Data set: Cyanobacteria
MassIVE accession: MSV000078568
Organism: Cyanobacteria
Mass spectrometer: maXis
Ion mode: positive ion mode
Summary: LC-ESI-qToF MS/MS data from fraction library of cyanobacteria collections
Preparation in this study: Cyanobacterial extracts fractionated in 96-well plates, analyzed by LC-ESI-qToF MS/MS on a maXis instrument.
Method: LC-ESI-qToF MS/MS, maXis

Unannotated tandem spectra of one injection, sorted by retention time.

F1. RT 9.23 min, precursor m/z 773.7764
{"m_z": [138.1026,226.9515,247.0159,399.2350,469.1793,470.1893,473.2345,737.4095,738.4133,739.4091,740.4151,741.2479,741.4102,771.2043,771.3203,771.3855,771.4654,771.5508], "I": [7,7,6,7,7,6,7,100,54,85,32,5,18,10,6,6,6,5]}

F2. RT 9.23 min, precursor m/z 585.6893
{"m_z": [121.0965,160.0991,171.0607,174.0879,183.0961,184.8855,221.0696,266.0771,276.2694,318.0490,373.2190,487.1246,511.8521,555.6657,572.6554,583.1074,583.2877,584.1509], "I": [78,70,74,71,67,67,75,68,100,75,70,93,84,80,98,72,84,91]}

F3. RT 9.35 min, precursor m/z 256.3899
{"m_z": [96.0857,98.0953,105.0671,172.8799,189.9769,207.2664,219.1776,222.1451,238.2524,240.1933,243.0450], "I": [85,85,87,74,83,85,79,81,79,74,100]}

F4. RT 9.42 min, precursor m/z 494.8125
{"m_z": [131.0839,132.0346,161.1080,176.1367,185.1516,191.0398,226.9474,231.0676,280.1536,288.9225,294.9394,356.0470,436.5012,446.0717,476.1518,479.1523,479.6607,493.2051], "I": [32,30,30,34,34,31,48,48,33,100,30,35,31,31,38,40,31,61]}

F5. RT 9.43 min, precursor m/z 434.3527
{"m_z": [174.1028,186.1008,206.0508,208.0435,212.0750,224.0758,290.1234,324.0996,326.1012,327.1109,328.1009,360.0785,361.0841,362.0764,363.0841,364.0732,365.0842,366.0710], "I": [23,24,14,15,14,19,16,33,43,18,14,70,20,100,15,52,17,16]}

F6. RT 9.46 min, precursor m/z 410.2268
{"m_z": [113.0130,118.0633,120.0989,127.0188,138.0213,139.0099,154.0387,155.0459,156.0472,163.9845,172.9976,177.1335,190.0164,192.0129,199.0085,229.0567,263.0383,296.9944], "I": [15,21,13,20,34,14,21,19,24,14,15,17,100,65,13,14,26,21]}

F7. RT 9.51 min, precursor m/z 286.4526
{"m_z": [116.1033,155.0542,171.0979,188.1905,207.1033,209.9738,213.9453,216.9213,218.9187,227.0925,243.8804,248.1717,262.8033,268.2926,272.6973,284.1477,284.2929,284.3323], "I": [23,23,21,19,20,22,29,25,19,20,25,25,21,47,27,20,100,19]}

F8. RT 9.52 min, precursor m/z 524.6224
{"m_z": [82.0470,134.0105,141.0263,157.0402,158.0521,170.0688,196.0446,237.0248,256.0635,296.0664,466.1152,488.1714,490.4469,520.0154,521.2413,522.1685,522.5954,522.9955], "I": [6,7,6,7,9,5,7,7,6,6,6,6,6,7,6,14,100,6]}

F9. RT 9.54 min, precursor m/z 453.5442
{"m_z": [112.0780,151.0687,158.0784,173.1391,177.0023,185.0968,192.0311,254.1342,263.1321,316.1467,339.1259,343.0495,387.2056,424.0399,432.3321,433.0895,438.0251,451.1626], "I": [61,56,56,61,60,66,62,58,70,59,100,60,62,58,60,62,59,61]}

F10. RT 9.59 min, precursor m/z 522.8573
{"m_z": [99.0000,120.0794,124.1193,158.0528,159.0587,160.0720,189.1468,193.0831,220.1271,270.3135,380.0836,382.1133,384.0901,488.1665,503.1596,520.1656,520.3990,521.1478], "I": [53,78,55,89,54,56,57,51,53,66,100,77,53,69,54,94,51,59]}

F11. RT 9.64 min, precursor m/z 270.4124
{"m_z": [138.1559,157.1025,189.9964,191.1857,212.0809,218.8597,251.1952,268.2635], "I": [77,88,71,54,59,72,100,54]}

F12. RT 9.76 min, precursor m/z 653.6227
{"m_z": [421.2393,422.2415,423.2526,465.2251,492.2128,503.2384,505.2238,522.2971,525.1738,535.2651,550.2878,566.2942,570.2358,572.1359,577.2609,594.2791,607.3032,635.2830], "I": [42,78,37,47,47,39,38,41,44,42,59,40,40,39,52,44,39,100]}

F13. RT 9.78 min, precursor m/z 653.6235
{"m_z": [226.9533,421.2288,422.2393,424.2428,466.2477,492.2118,503.2368,549.2880,551.3126,566.2813,572.1302,573.1686,593.2749,607.3034,621.3966,635.2805,636.2839,651.2603], "I": [29,32,31,33,35,28,49,100,26,67,26,26,49,35,34,49,28,36]}

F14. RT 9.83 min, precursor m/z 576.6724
{"m_z": [196.0644,221.1326,262.8876,265.1216,305.2926,317.0645,318.1177,371.1553,523.1064,557.4375,561.3152,573.8344,573.9029,574.0870,574.2139,574.3990,574.6640,574.7355], "I": [53,48,48,45,59,54,51,81,46,46,48,47,100,48,63,59,48,56]}

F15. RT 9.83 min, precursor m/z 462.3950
{"m_z": [100.0762,110.9542,114.0522,129.0703,131.0869,141.0455,158.1045,167.0595,244.9696,305.1918,322.0735,324.0873,423.1074,428.1565,430.3043,455.1624,459.9890,460.1567], "I": [56,67,56,60,54,91,57,59,56,60,60,74,58,60,58,59,57,100]}

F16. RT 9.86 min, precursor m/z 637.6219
{"m_z": [226.9506,362.9260,430.9141,459.2184,460.2206,487.2498,513.2261,514.2373,531.2400,549.2902,559.2703,560.2745,561.2827,577.2758,587.2681,619.2938,620.2952,634.3181], "I": [20,15,18,13,12,11,12,11,16,16,100,43,11,12,24,42,31,11]}

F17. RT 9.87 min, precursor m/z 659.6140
{"m_z": [136.1058,308.8946,337.0588,392.1598,436.1448,472.1259,483.3615,524.8235,558.2319,587.2774,599.2575,600.2698,609.2502,627.2575,641.2725,643.2662,656.6631,657.5251], "I": [50,45,47,45,69,46,47,52,49,55,100,62,57,57,63,52,46,52]}

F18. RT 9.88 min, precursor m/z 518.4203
{"m_z": [100.9978,113.0599,120.0819,141.1304,156.0553,171.0557,214.1224,258.1599,378.0797,380.0745,422.1376,440.4882,462.1178,471.6953,474.1141,500.6525,515.3484,516.4150], "I": [39,62,60,33,77,53,66,38,77,100,35,33,35,34,43,58,67,46]}

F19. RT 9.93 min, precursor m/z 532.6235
{"m_z": [169.0970,188.1385,351.2016,364.6816,395.3688,441.1142,474.1741,488.3665,489.3721,510.1707,524.1661,529.3671,529.6332,529.8747,530.1168,530.1915,530.3829,530.4348], "I": [51,60,48,50,56,48,52,50,52,51,53,56,73,100,69,96,55,65]}

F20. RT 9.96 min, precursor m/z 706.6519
{"m_z": [167.1571,190.1309,226.9507,336.8356,494.5695,571.4377,608.3036,609.3046,610.3046,611.2972,612.2996,645.2781,646.2767,668.3246,670.3242,671.3260,703.3162,704.3055], "I": [12,12,12,13,12,18,43,24,14,16,13,20,24,26,29,19,12,100]}

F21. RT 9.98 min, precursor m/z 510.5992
{"m_z": [153.0990,166.1170,167.0830,188.1116,228.9106,286.3205,337.1207,360.0425,422.2564,431.0475,446.2241,476.1789,476.5567,486.6609,495.4042,499.8702,508.4474,508.5818], "I": [8,9,8,10,8,8,9,9,9,9,8,10,9,9,11,9,18,100]}

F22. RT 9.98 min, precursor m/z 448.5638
{"m_z": [137.0195,144.0983,155.0495,164.0539,188.1416,190.0199,192.0166,278.2060,278.2292,281.1576,356.0027,366.3335,367.3376,368.3350,369.3672,371.3546,410.2365,414.0589], "I": [8,15,8,9,9,12,13,9,8,8,8,100,23,10,8,9,9,13]}

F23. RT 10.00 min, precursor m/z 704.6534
{"m_z": [226.9508,256.2355,311.1727,362.9261,396.1063,430.9136,431.9165,608.3068,609.3010,646.2569,646.2913,668.3234,669.3427,701.1605,701.2661,702.2390,702.2802,702.3860], "I": [51,27,33,31,25,100,34,88,44,26,35,35,30,42,41,35,33,27]}

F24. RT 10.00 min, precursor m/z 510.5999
{"m_z": [136.9704,202.1565,233.1928,279.1223,289.1300,371.1700,437.6818,440.1496,463.2671,464.5013,490.1825,499.3588,500.4383,507.3016,507.3659,508.1345,508.3076,508.5809], "I": [7,8,7,7,7,7,7,6,7,6,7,12,7,8,7,7,8,100]}

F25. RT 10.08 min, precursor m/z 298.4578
{"m_z": [167.8185,184.8858,217.0206,237.1562,239.2290,258.2792,288.8421], "I": [100,89,86,80,86,86,93]}

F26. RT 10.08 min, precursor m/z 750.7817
{"m_z": [124.9352,153.0659,157.0749,198.1254,208.0634,226.9453,305.0379,322.2661,340.0744,363.0985,399.2274,418.1560,709.3800,710.3828,711.3804,712.3887,746.8456,749.2050], "I": [9,10,9,9,16,14,9,9,9,8,9,9,100,35,46,29,12,10]}

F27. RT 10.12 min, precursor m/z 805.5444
{"m_z": [226.9487,362.9227,424.0771,426.0668,535.4645,538.7897,566.8895,729.1898,735.1649,769.1655,770.1609,771.1624,801.1948,802.1505,802.2161,803.1451,803.1980,805.5344], "I": [17,17,17,15,22,17,15,15,16,23,14,22,21,16,18,100,53,16]}

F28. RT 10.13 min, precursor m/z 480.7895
{"m_z": [121.0889,133.0931,148.9633,150.1312,162.1326,168.1050,171.0536,183.1315,193.0279,196.0557,234.1479,252.1622,301.1067,305.1599,325.1611,463.1900,478.7955,479.1627], "I": [54,61,60,54,62,58,59,54,58,51,53,59,54,57,53,54,61,100]}

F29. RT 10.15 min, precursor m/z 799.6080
{"m_z": [178.0854,220.0595,446.1130,448.1147,449.1237,450.1115,569.1109,571.1539,572.1588,573.1546,574.1566,575.1522,576.1469,576.2233,577.1405,578.1632,767.1477,797.2079], "I": [16,23,16,16,16,18,16,100,21,88,37,48,23,15,20,16,15,33]}

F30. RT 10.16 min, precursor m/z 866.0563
{"m_z": [196.1420,208.0434,209.0520,226.9500,251.2150,263.1031,304.1075,473.9226,484.1523,521.2151,714.6053,862.1536,863.1990,863.2526,863.3250,864.1810,864.2225,864.3810], "I": [40,41,40,81,34,40,40,34,36,41,42,94,94,100,41,47,45,39]}

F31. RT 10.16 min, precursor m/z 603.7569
{"m_z": [115.0315,153.0463,226.0979,229.0455,294.3158,332.3293,384.0992,396.6754,430.1174,503.3086,511.4252,535.4686,536.4690,537.4767,568.4072,580.5492,602.1544,602.2455], "I": [6,4,4,4,5,8,4,4,4,4,4,100,33,10,4,4,4,6]}

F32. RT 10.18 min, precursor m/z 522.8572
{"m_z": [109.0987,125.0932,134.1049,160.0792,177.0182,191.0673,228.0980,258.9978,270.3102,271.3205,273.1416,336.1854,381.1491,466.2523,474.0864,488.3293,516.8347,520.5803], "I": [30,27,33,35,28,30,28,26,100,34,29,26,28,29,41,28,29,65]}

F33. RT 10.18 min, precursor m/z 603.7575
{"m_z": [153.0414,210.1121,243.1754,304.2984,305.0451,305.3065,333.3276,466.0590,488.8263,528.2648,535.4691,536.4717,537.4717,573.1611,578.1881,600.1234,600.3685,600.4567], "I": [6,7,7,17,6,6,6,6,7,6,100,47,14,7,6,6,6,8]}

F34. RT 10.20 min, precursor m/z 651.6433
{"m_z": [304.2888,305.2961,446.8886,473.2361,485.2408,486.2004,531.2340,559.2681,560.2756,561.2816,578.2961,587.2656,588.2743,623.2910,633.3029,634.3055,649.2987,649.3602], "I": [28,16,11,21,15,13,17,100,35,21,13,26,17,11,31,25,13,12]}

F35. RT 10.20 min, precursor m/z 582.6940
{"m_z": [158.9650,174.9503,205.1434,253.1993,272.0829,284.0971,297.2038,304.2928,371.2500,442.1384,467.5677,474.1348,492.5461,547.4761,579.2553,580.1448,580.2214,580.3237], "I": [65,63,52,55,57,56,55,80,61,59,54,60,63,63,57,100,91,56]}

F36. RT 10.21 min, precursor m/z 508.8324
{"m_z": [109.1027,125.1288,139.1469,155.0417,168.0532,191.1992,257.3033,266.0287,283.3028,310.3080,390.1122,393.1955,398.1429,441.4438,459.4513,472.0142,506.0754,507.3221], "I": [61,54,52,50,53,47,100,54,50,50,63,60,54,91,60,52,54,63]}

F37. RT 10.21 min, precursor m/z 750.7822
{"m_z": [147.0990,215.0408,232.0152,285.1310,312.1790,316.1714,487.1602,670.5000,693.3547,694.3364,709.3782,710.3807,711.3782,712.3756,713.3768,725.2238,748.0958,749.2137], "I": [7,6,9,6,6,7,7,7,9,7,100,41,62,24,9,6,12,14]}

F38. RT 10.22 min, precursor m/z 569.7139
{"m_z": [105.0711,150.1383,158.9583,226.9494,230.0432,251.1013,272.2010,295.9359,304.0656,323.0973,362.9220,430.9103,444.6521,453.7399,464.4934,535.4627,553.0706,568.1744], "I": [19,19,30,100,19,18,22,18,18,19,31,27,20,19,23,21,17,26]}

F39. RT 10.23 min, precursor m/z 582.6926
{"m_z": [171.0612,200.1582,226.9474,239.1675,308.8830,414.1659,458.1415,504.1255,539.6853,547.4138,548.8469,549.1562,571.3947,579.1832,579.9209,580.5073,580.6303,580.7406], "I": [52,56,100,52,54,52,54,56,56,87,67,59,66,54,60,91,54,61]}

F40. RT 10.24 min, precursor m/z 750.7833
{"m_z": [119.0850,234.0597,239.1275,315.0578,387.2250,482.2188,693.3505,694.3581,709.1261,709.3801,710.3776,711.3745,712.3813,713.3755,746.4240,748.3011,749.1189,749.2612], "I": [9,8,8,9,11,10,18,10,9,100,44,68,31,9,8,8,9,17]}

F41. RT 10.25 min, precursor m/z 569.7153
{"m_z": [91.0532,123.1072,124.0717,133.0586,158.9628,221.0434,226.9479,243.1724,261.1317,262.1263,262.2519,294.9318,362.9264,409.1161,421.8510,430.9223,527.1177,536.6441], "I": [34,29,32,29,59,30,100,42,32,32,34,47,50,37,29,35,29,31]}

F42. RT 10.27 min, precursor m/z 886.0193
{"m_z": [413.2640,414.2693,494.5652,495.2986,495.5680,496.3022,496.5712,497.3041,883.3392,884.3789], "I": [27,13,68,100,27,28,8,8,4,5]}

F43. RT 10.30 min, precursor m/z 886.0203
{"m_z": [226.9515,301.1307,492.5540,494.5644,495.2974,495.5652,496.3031,496.5694,497.3202,504.1466,540.0356,578.2264,837.1223,882.2000,883.2583,883.3649,884.2545,884.4695], "I": [14,9,9,100,22,46,8,9,8,8,7,9,7,9,12,10,15,8]}

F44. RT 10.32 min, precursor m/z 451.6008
{"m_z": [115.0572,157.0202,180.0961,184.8842,188.0539,191.0014,199.1463,227.0595,261.1317,283.1088,299.1659,303.0537,352.8106,381.2891,413.2650,414.2638,431.4309,443.1644], "I": [18,14,15,16,14,14,17,14,15,17,16,17,14,14,100,41,17,14]}

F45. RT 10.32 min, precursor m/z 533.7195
{"m_z": [111.1217,120.0860,162.0667,172.8644,175.0057,190.0785,213.0382,221.9614,231.0435,290.2780,396.1090,466.1967,487.3450,495.2972,496.2850,518.6549,531.3808,532.1802], "I": [68,59,54,52,59,58,60,56,69,58,57,53,52,67,89,58,100,71]}

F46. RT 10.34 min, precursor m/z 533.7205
{"m_z": [205.0582,331.3110,356.0305,361.1074,362.9265,376.0929,412.8434,419.1703,452.1779,453.7764,495.3011,498.2507,505.1363,511.1781,522.3775,531.2831,531.3876,532.0703], "I": [43,48,52,40,60,44,47,41,39,44,100,44,43,44,48,54,80,44]}

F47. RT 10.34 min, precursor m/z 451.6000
{"m_z": [160.1095,164.0230,164.1122,195.0846,197.0628,226.9649,245.1996,252.8862,284.1477,315.1006,411.1229,413.2772,414.2694,430.1755,432.1380,437.1616,449.1868,449.2589], "I": [37,39,44,50,60,42,43,35,38,48,42,100,73,52,36,41,41,46]}

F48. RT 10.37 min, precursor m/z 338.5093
{"m_z": [97.0633,97.1104,98.0696,121.0996,123.1158,163.1481,194.0628,240.2270,240.2733,254.2487,282.2750,293.2241,303.2979,304.3396,321.3152,322.3201,322.3572,336.2177], "I": [32,35,34,33,32,41,32,50,33,60,43,34,61,36,100,44,39,33]}

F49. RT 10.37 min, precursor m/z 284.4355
{"m_z": [111.1152,126.1163,155.1382,191.1716,204.1356,240.2209,242.8369,243.8830,266.2803,269.2968], "I": [88,78,71,88,86,100,74,74,98,74]}

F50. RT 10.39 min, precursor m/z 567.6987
{"m_z": [158.9622,203.1334,226.9492,256.1459,294.1245,356.1706,362.9282,362.9922,430.9130,442.2177,467.5479,484.1539,485.1650,528.5615,531.4338,532.4406,564.2541,565.6398], "I": [33,20,100,21,20,25,28,21,75,20,27,42,23,20,30,34,22,22]}

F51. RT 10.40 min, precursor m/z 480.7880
{"m_z": [139.1186,155.0614,164.1423,188.1328,190.1139,194.1100,203.1107,217.9214,247.9049,285.1476,379.4453,385.1213,394.2653,414.2725,430.1501,439.2810,448.1245,479.2826], "I": [66,66,100,76,71,67,98,66,64,64,67,78,81,90,81,74,66,78]}

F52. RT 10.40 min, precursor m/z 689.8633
{"m_z": [109.0984,158.9625,181.0611,202.0572,205.0208,217.0939,307.1195,363.1266,413.0894,431.1741,461.1318,466.3163,488.8694,642.7643,646.2585,687.2970,688.1806,688.2854], "I": [50,59,46,53,49,47,47,51,46,51,48,45,58,50,50,55,63,100]}

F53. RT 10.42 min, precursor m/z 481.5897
{"m_z": [103.0516,202.1762,220.0859,226.1608,242.2733,256.8951,279.9838,283.2192,297.3343,317.1240,329.1666,331.6622,394.4751,413.2714,440.8217,441.3774,451.6827,465.6725], "I": [72,72,75,84,70,100,72,70,93,95,84,92,88,79,79,82,95,92]}

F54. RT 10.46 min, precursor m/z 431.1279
{"m_z": [113.1338,135.9803,149.1042,158.9620,172.9927,196.0611,226.9498,227.9522,243.8556,260.1586,264.9722,294.9309,388.8798,395.7570,423.4752,429.1817,429.3147], "I": [6,4,4,14,4,4,100,6,4,5,4,8,5,4,4,5,5]}

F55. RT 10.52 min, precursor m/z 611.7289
{"m_z": [122.1047,129.0609,145.0980,158.0665,163.0025,200.9501,214.1547,217.1907,226.9495,280.2234,304.2989,305.2950,363.0796,388.7928,442.8750,472.9094,609.6284,609.6770], "I": [73,100,68,73,100,70,71,70,73,68,79,68,73,71,71,79,70,73]}

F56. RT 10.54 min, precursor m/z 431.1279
{"m_z": [87.1208,121.0582,137.0798,141.0901,158.9631,184.9210,222.1571,226.9492,227.9528,246.9506,252.8767,294.9409,311.2888,320.8579,355.6793,362.9241,429.2831,429.3215], "I": [6,7,5,6,29,6,8,100,10,6,6,8,6,9,6,8,10,7]}

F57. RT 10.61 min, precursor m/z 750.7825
{"m_z": [709.3801,710.3839,711.3803,712.3831,713.3836], "I": [100,39,43,19,5]}

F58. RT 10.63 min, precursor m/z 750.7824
{"m_z": [709.3807,710.3842,711.3802,712.3824], "I": [100,36,44,24]}

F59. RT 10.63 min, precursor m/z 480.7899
{"m_z": [168.9394,176.1369,222.1484,241.7598,242.9244,255.1062,256.2961,258.2813,272.1753,275.0915,277.1745,284.3324,413.2595,414.2801,429.6807,445.3120,464.1757,478.2430], "I": [73,67,78,67,73,71,78,78,75,71,87,63,100,63,79,73,68,73]}

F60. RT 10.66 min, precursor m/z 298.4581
{"m_z": [160.9768,165.1641,184.8872,185.8856,202.8984,216.9945,252.8753,258.2812,282.8244], "I": [33,37,100,36,47,41,45,41,43]}
